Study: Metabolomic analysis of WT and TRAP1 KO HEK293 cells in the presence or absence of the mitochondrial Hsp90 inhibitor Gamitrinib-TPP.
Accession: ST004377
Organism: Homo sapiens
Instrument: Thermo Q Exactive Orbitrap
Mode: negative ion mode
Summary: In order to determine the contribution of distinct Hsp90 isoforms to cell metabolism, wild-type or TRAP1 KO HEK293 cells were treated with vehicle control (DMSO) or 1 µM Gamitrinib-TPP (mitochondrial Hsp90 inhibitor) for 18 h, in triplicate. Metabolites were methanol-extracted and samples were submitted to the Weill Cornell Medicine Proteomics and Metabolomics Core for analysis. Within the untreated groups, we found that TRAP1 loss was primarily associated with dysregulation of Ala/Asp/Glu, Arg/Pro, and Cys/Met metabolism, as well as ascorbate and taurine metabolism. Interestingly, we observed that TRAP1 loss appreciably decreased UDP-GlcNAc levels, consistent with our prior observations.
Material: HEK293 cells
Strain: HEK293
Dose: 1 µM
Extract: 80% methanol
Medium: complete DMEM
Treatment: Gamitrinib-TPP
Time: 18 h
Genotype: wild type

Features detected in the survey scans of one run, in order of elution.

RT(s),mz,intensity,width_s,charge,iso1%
959,414.888,2.6e4,11,-,-
961,240.516,3.3e5,16,2,16
961,336.899,1.9e5,87,-,-
961,482.039,5.0e4,12,-,-
961,242.873,4.4e4,28,-,-
961,141.013,3.8e4,26,-,-
961,154.997,3.1e4,193,-,-
961,404.131,2.7e4,17,-,-
962,240.871,9.5e4,37,-,-
962,208.535,8.3e4,15,-,-
963,196.895,1.6e5,30,-,-
963,279.505,1.5e5,17,2,17
963,274.873,7.4e4,29,-,-
963,390.116,5.3e4,18,-,-
963,414.876,3.6e4,57,-,-
963,202.943,3.1e4,46,-,-
963,336.964,3.0e4,74,-,-
965,145.062,2.4e5,5,-,-
965,124.007,5.6e4,80,-,-
965,278.932,5.1e4,96,-,-
965,162.894,3.8e4,39,-,-
965,160.893,3.0e4,17,-,-
966,234.872,5.8e4,42,-,-
967,124.052,3.4e4,227,-,-
967,318.848,3.2e4,28,-,-
967,162.031,2.7e4,7,-,-
969,402.995,4.2e4,18,-,-
969,300.001,3.7e4,12,-,-
969,155.009,3.3e4,24,-,-
969,601.012,3.0e4,13,-,-
970,579.030,1.7e5,16,1,20
970,289.010,8.1e4,18,-,-
973,352.009,2.7e4,17,-,-
973,89.022,2.5e4,29,-,-
975,376.100,5.2e4,14,-,-
975,140.994,3.5e4,198,-,-
977,248.010,3.5e4,22,-,-
977,269.994,2.8e4,17,-,-
977,248.013,2.7e4,17,-,-
978,145.103,2.6e4,24,-,-
979,126.056,3.2e5,36,-,-
979,170.046,1.8e5,32,-,-
979,230.013,1.3e5,21,-,-
979,160.044,9.2e4,26,-,-
979,82.066,6.9e4,28,-,-
979,100.041,5.0e4,72,-,-
979,367.982,3.5e4,20,-,-
979,119.039,2.8e4,33,-,-
979,340.931,2.6e4,13,-,-
981,154.948,3.4e5,67,-,-
981,270.006,9.2e4,22,-,-
981,172.965,2.7e4,17,-,-
982,389.964,3.6e4,20,-,-
983,96.988,2.6e4,185,-,-
986,243.075,6.9e4,29,-,-
986,228.105,4.6e4,31,-,-
986,185.091,4.2e4,30,-,-
986,117.031,3.1e4,229,-,-
987,265.057,2.1e5,26,-,-
987,235.954,1.7e5,56,-,-
987,313.186,1.4e5,24,1,13
987,309.105,8.5e4,26,-,-
987,76.970,3.4e4,59,-,-
987,369.042,2.8e4,28,-,-
988,397.041,8.5e4,32,-,-
988,385.016,6.2e4,25,-,-
988,313.931,5.3e4,22,-,-
988,146.096,4.3e4,34,-,-
988,172.965,3.1e4,55,-,-
988,391.108,3.0e4,25,-,-
988,267.094,2.9e4,24,-,-
988,429.063,2.8e4,26,-,-
990,203.057,6.4e4,29,-,-
990,155.947,4.8e4,98,-,-
990,129.970,2.7e4,176,-,-
991,314.928,2.5e4,41,-,-
992,347.060,1.0e5,29,-,-
992,175.036,3.5e4,18,-,-
992,145.094,3.1e4,8,-,-
994,241.086,1.8e5,34,-,-
994,141.012,3.1e4,11,-,-
995,147.020,8.9e4,346,-,-
996,183.103,2.9e4,183,-,-
996,451.045,2.8e4,20,-,-
998,159.030,2.7e4,116,-,-
1005,156.944,3.0e4,74,-,-
1007,155.009,3.5e4,26,-,-
1007,119.039,2.7e4,36,-,-
1007,312.900,2.6e4,34,-,-
1008,172.966,3.5e4,42,-,-
1011,313.891,3.3e4,47,-,-
1012,237.125,8.1e4,247,-,-
1012,234.922,5.7e4,69,-,-
1012,218.964,4.0e4,113,-,-
1013,265.999,5.1e4,19,-,-
1013,214.969,4.0e4,99,-,-
1014,174.962,8.5e4,115,-,-
1014,277.089,4.4e4,31,-,-
1014,347.919,3.6e4,122,-,-
1014,302.001,3.4e4,109,-,-
1014,396.865,3.1e4,44,-,-
1014,254.882,2.9e4,63,-,-
1014,293.891,2.9e4,56,-,-
1014,322.998,2.8e4,14,-,-
1014,343.064,2.6e4,40,-,-
1016,174.108,2.7e5,26,-,-
1016,473.039,1.0e5,14,-,-
1016,141.011,3.8e4,69,-,-
1016,419.114,3.8e4,28,-,-
1016,495.022,3.4e4,18,-,-
1017,236.518,7.8e4,15,-,-
1017,155.009,3.3e4,25,-,-
1018,271.082,1.4e5,28,-,-
1018,369.198,5.2e4,19,-,-
1018,391.040,4.6e4,27,-,-
1018,156.078,3.6e4,22,-,-
1018,195.086,3.3e4,22,-,-
1020,131.083,2.9e5,27,-,-
1020,293.064,1.5e5,27,-,-
1020,275.005,9.8e4,15,-,-
1020,375.067,7.4e4,31,-,-
1020,138.988,3.3e4,227,-,-
1020,413.022,3.1e4,30,-,-
1020,347.216,2.6e4,17,-,-
1020,292.016,2.6e4,64,-,-
1021,313.993,1.3e5,15,2,23
1021,337.111,1.0e5,28,-,-
1021,347.070,4.9e4,30,-,-
1021,352.982,3.0e4,13,-,-
1022,156.013,2.7e4,32,-,-
1023,145.062,1.9e5,6,-,-
1023,211.931,7.2e4,63,-,-
1023,287.912,5.9e4,49,-,-
1023,231.063,5.2e4,19,-,-
1023,98.967,5.1e4,171,-,-
1023,174.102,5.0e4,28,-,-
1023,268.902,2.7e4,53,-,-
1023,185.118,2.6e4,119,-,-
1025,209.934,2.0e5,59,-,-
1025,288.909,1.5e5,55,-,-
1025,212.929,4.2e4,64,-,-
1025,364.889,4.0e4,51,-,-
1025,132.954,3.7e4,81,-,-
1026,76.970,3.3e4,147,-,-
1026,194.915,2.6e4,10,-,-
1026,359.093,2.6e4,22,-,-
1027,312.823,2.9e4,212,-,-
1027,209.009,2.8e4,13,-,-
1030,202.943,3.1e4,53,-,-
1033,141.023,3.7e4,16,-,-
1033,119.039,2.6e4,30,-,-
1034,154.026,3.5e4,326,-,-
1035,428.838,4.3e4,42,-,-
1035,155.009,3.5e4,38,-,-
1036,350.861,2.4e5,44,1,24
1036,270.889,7.4e4,38,-,-
1036,197.903,3.7e4,39,-,-
1036,426.889,3.2e4,47,-,-
1036,474.843,3.2e4,43,-,-
1036,234.983,2.7e4,68,-,-
1039,89.022,2.8e4,127,-,-
1040,152.047,2.9e4,163,-,-
1042,196.895,1.7e5,48,-,-
1042,194.915,3.3e4,22,-,-
1043,241.055,4.3e4,16,-,-
1043,194.896,3.9e4,30,-,-
1043,159.103,3.0e4,179,-,-
1043,220.887,2.7e4,177,-,-
1044,236.993,3.8e4,239,-,-
1044,423.040,2.9e4,13,-,-
1046,110.025,1.5e5,441,-,-
1046,386.009,5.1e4,14,-,-
1046,356.898,3.0e4,41,-,-
1046,119.039,2.8e4,24,-,-
1047,192.911,3.4e5,39,-,-
1047,273.883,2.7e5,47,-,-
1047,419.988,1.7e5,13,1,22
1047,274.881,1.3e5,47,-,-
1047,502.014,1.1e5,20,1,26
1047,291.028,5.4e4,227,-,-
1047,80.018,4.9e4,14,-,-
1047,118.927,4.3e4,43,-,-
1047,172.062,4.3e4,370,-,-
1047,505.968,3.3e4,14,-,-
1047,207.009,2.6e4,29,-,-
1048,240.052,3.3e5,17,-,-
1048,196.904,2.5e5,44,-,-
1048,364.027,1.7e5,14,-,-
1048,440.022,1.1e5,16,-,-
1048,483.986,9.2e4,16,-,-
1048,418.040,6.2e4,14,-,-
1048,424.049,5.5e4,16,-,-
1048,408.891,5.2e4,151,-,-
1048,641.138,4.9e4,9,-,-
1048,216.051,4.4e4,18,-,-
1048,380.030,3.9e4,12,-,-
1048,284.041,3.0e4,13,-,-
1048,155.035,2.8e4,92,-,-
1048,176.895,2.7e4,28,-,-
1050,117.929,1.7e5,51,-,-
1050,462.004,1.2e5,17,-,-
1050,424.036,1.1e5,20,1,21
1050,114.934,1.0e5,34,-,-
1050,358.019,8.5e4,14,-,-
1050,446.030,4.6e4,16,-,-
1050,278.921,3.9e4,34,-,-
1050,468.011,2.8e4,16,-,-
1050,260.910,2.8e4,48,-,-
1050,216.854,2.6e4,21,-,-
1051,274.872,6.5e4,39,-,-
1051,258.921,5.5e4,107,-,-
1051,274.888,2.6e4,20,-,-
1052,135.032,6.1e4,151,-,-
1053,320.914,3.0e4,94,-,-
1055,141.012,4.6e4,7,-,-
1056,194.897,3.2e4,26,-,-
1056,156.042,2.9e4,95,-,-
1056,111.031,2.6e4,103,-,-
1059,190.015,4.5e4,271,-,-
1061,119.039,2.7e4,16,-,-
1061,234.983,2.5e4,87,-,-
1063,176.951,2.9e4,66,-,-
1063,172.965,2.8e4,7,-,-
1065,169.098,7.4e4,250,-,-
1065,158.989,3.4e4,264,-,-
1069,154.997,3.4e4,29,-,-
1069,172.965,3.0e4,13,-,-
1071,144.981,2.7e4,74,-,-
1071,492.654,2.6e4,15,-,-
1072,312.891,2.2e5,69,-,-
1072,141.012,4.0e4,21,-,-
1072,198.954,3.7e4,131,-,-
1072,140.995,3.1e4,115,-,-
1072,254.883,3.1e4,92,-,-
1072,412.863,2.7e4,106,-,-
1073,154.948,3.4e5,33,-,-
1073,330.902,2.7e5,69,-,-
1073,348.912,1.0e5,61,-,-
1073,253.924,7.4e4,85,-,-
1073,408.879,5.2e4,61,-,-
1073,194.902,4.5e4,8,-,-
1073,314.888,2.6e4,41,-,-
1076,141.012,4.2e4,21,-,-
1076,186.934,3.1e4,87,-,-
1077,256.950,6.4e4,246,-,-
1077,313.891,3.5e4,65,-,-
1079,196.976,8.4e4,20,-,-
1079,371.869,2.8e4,79,-,-
1079,260.964,2.7e4,113,-,-
1079,430.835,2.6e4,81,-,-
1080,155.009,3.4e4,32,-,-
1080,356.910,3.0e4,116,-,-
1080,442.873,2.7e4,89,-,-
1081,114.934,4.3e4,21,-,-
1083,418.902,4.0e4,86,-,-
1083,342.979,3.1e4,115,-,-
1083,136.008,3.0e4,233,-,-
1084,426.890,4.0e4,74,-,-
1085,331.901,4.4e4,62,-,-
1086,154.948,3.4e5,17,-,-
1086,414.876,6.2e4,77,-,-
1089,166.054,4.0e4,251,-,-
1090,338.897,4.7e4,103,-,-
1090,141.023,3.9e4,9,-,-
1090,172.965,3.1e4,22,-,-
1090,352.938,2.6e4,41,-,-
1092,335.902,6.3e4,109,-,-
1093,149.061,3.5e4,268,-,-
1097,390.869,4.9e4,66,-,-
1097,347.919,4.4e4,82,-,-
1097,172.950,3.8e4,69,-,-
1097,312.900,3.1e4,77,-,-
1097,411.090,2.6e4,77,-,-
1098,336.899,2.2e5,141,-,-
1098,484.880,1.4e5,77,-,-
1098,269.942,1.2e5,85,-,-
1098,486.877,3.0e4,70,-,-
1098,293.891,2.9e4,81,-,-
1100,334.969,4.2e4,139,-,-
1101,302.001,4.2e4,50,-,-
1101,244.013,3.1e4,11,-,-
1101,332.898,3.1e4,54,-,-
1101,205.072,2.7e4,87,-,-
1101,310.957,2.7e4,74,-,-
1102,276.932,7.7e4,151,-,-
1102,337.899,5.6e4,94,-,-
1104,124.040,1.2e5,487,-,-
1104,430.874,4.7e4,117,-,-
1105,141.012,4.1e4,25,-,-
1106,162.956,6.3e4,73,-,-
1106,485.880,3.9e4,79,-,-
1106,182.046,2.8e4,181,-,-
1106,207.009,2.8e4,63,-,-
1108,137.941,1.8e5,82,-,-
1108,95.976,1.4e5,89,-,-
1108,184.938,7.5e4,85,-,-
1108,474.843,6.7e4,71,1,31
1108,396.865,4.6e4,79,-,-
1108,89.027,3.0e4,21,-,-
1108,220.945,2.6e4,60,-,-
1109,283.029,7.5e4,119,-,-
1109,562.860,4.5e4,69,-,-
1109,186.518,4.3e4,42,-,-
1110,167.046,3.2e4,189,-,-
1110,320.997,2.7e4,9,-,-
1110,238.994,2.6e4,50,-,-
1112,110.940,4.6e4,75,-,-
1113,141.023,4.0e4,11,-,-
1113,155.009,3.4e4,45,-,-
1113,172.966,3.3e4,25,-,-
1113,265.148,3.1e4,225,-,-
1113,329.925,3.1e4,63,-,-
1114,222.028,5.2e4,164,-,-
1114,313.931,2.7e4,24,-,-
1116,76.012,2.5e4,12,-,-
1117,254.961,1.2e5,159,-,-
1117,408.902,6.1e4,77,-,-
1117,434.928,2.9e4,116,-,-
1118,143.021,6.2e4,317,-,-
1118,118.970,4.4e4,146,-,-
1118,314.928,3.3e4,126,-,-
1120,141.012,4.2e4,11,-,-
1120,141.022,4.2e4,21,-,-
1120,154.997,2.9e4,53,-,-
1120,119.039,2.9e4,54,-,-
1121,172.965,3.3e4,11,-,-
1122,234.976,8.0e4,173,-,-
1122,336.964,4.4e4,139,-,-
1124,141.011,4.7e4,25,-,-
1124,286.974,3.6e4,115,-,-
1124,172.970,2.7e4,100,-,-
1125,370.869,1.1e5,82,-,-
1126,250.948,5.0e4,104,-,-
1126,557.678,2.9e4,13,-,-
1126,452.939,2.6e4,87,-,-
1127,364.961,9.0e4,116,-,-
1127,470.895,3.9e4,99,-,-
1129,340.923,5.5e4,110,-,-
1129,365.032,3.8e4,124,-,-
1129,534.888,3.6e4,104,-,-
1129,466.869,3.0e4,78,-,-
1129,224.024,2.8e4,74,-,-
1130,488.906,6.4e4,95,-,-
1130,557.177,5.1e4,17,-,-
1130,449.105,2.9e4,20,-,-
1131,310.902,2.6e5,85,-,-
1131,292.946,1.4e5,83,-,-
1131,288.909,1.1e5,79,-,-
1131,234.922,6.8e4,82,-,-
1133,286.912,2.1e5,79,-,-
1133,292.892,1.3e5,85,-,-
1133,246.981,1.1e5,117,-,-
1133,233.978,1.0e5,189,-,-
1133,233.924,9.8e4,87,-,-
1133,311.902,5.4e4,82,-,-
1133,141.023,4.4e4,16,-,-
1133,172.966,3.5e4,15,-,-
1133,313.931,3.4e4,17,-,-
1134,181.010,1.4e5,245,-,-
1134,120.035,1.3e5,422,-,-
1134,212.929,3.0e4,79,-,-
1134,364.889,2.6e4,42,-,-
1135,142.996,5.6e4,255,-,-
1135,160.062,2.6e4,89,-,-
1137,154.948,3.4e5,5,-,-
1137,204.971,6.8e4,113,-,-
1138,223.020,3.3e5,214,-,-
1138,214.981,9.9e4,128,-,-
1138,299.002,7.8e4,133,-,-
1138,328.985,4.6e4,94,-,-
1138,118.030,2.7e4,181,-,-
1245,146.966,3.2e5,5,-,-
1245,201.026,1.5e5,5,-,-
1245,72.993,1.4e5,11,-,-
1245,217.003,1.4e5,5,1,6
1245,116.929,9.9e4,7,-,-
1245,102.020,6.3e4,5,-,-
1245,119.035,4.8e4,7,-,-
1245,157.012,4.5e4,5,-,-
1245,178.973,3.7e4,7,-,-
1245,232.925,2.9e4,5,-,-
1245,236.993,2.8e4,5,-,-
1245,203.023,2.5e4,4,-,-
1247,172.958,2.3e5,11,-,-
1247,149.009,7.5e4,7,-,-
1247,174.947,4.6e4,12,-,-
1247,96.009,4.5e4,8,-,-
1247,115.004,4.4e4,10,-,-
1247,181.947,4.1e4,5,-,-
1247,232.979,3.9e4,10,-,-
1247,176.984,3.8e4,5,-,-
1247,174.993,2.8e4,5,-,-
1247,156.991,2.7e4,5,-,-
1248,155.002,2.2e5,12,-,-
1248,88.988,5.5e4,7,-,-
1248,73.030,3.4e4,11,-,-
1248,112.004,3.1e4,8,-,-
1251,103.004,2.4e5,12,1,4
1251,88.004,7.8e4,14,-,-
1251,87.009,6.9e4,11,-,-
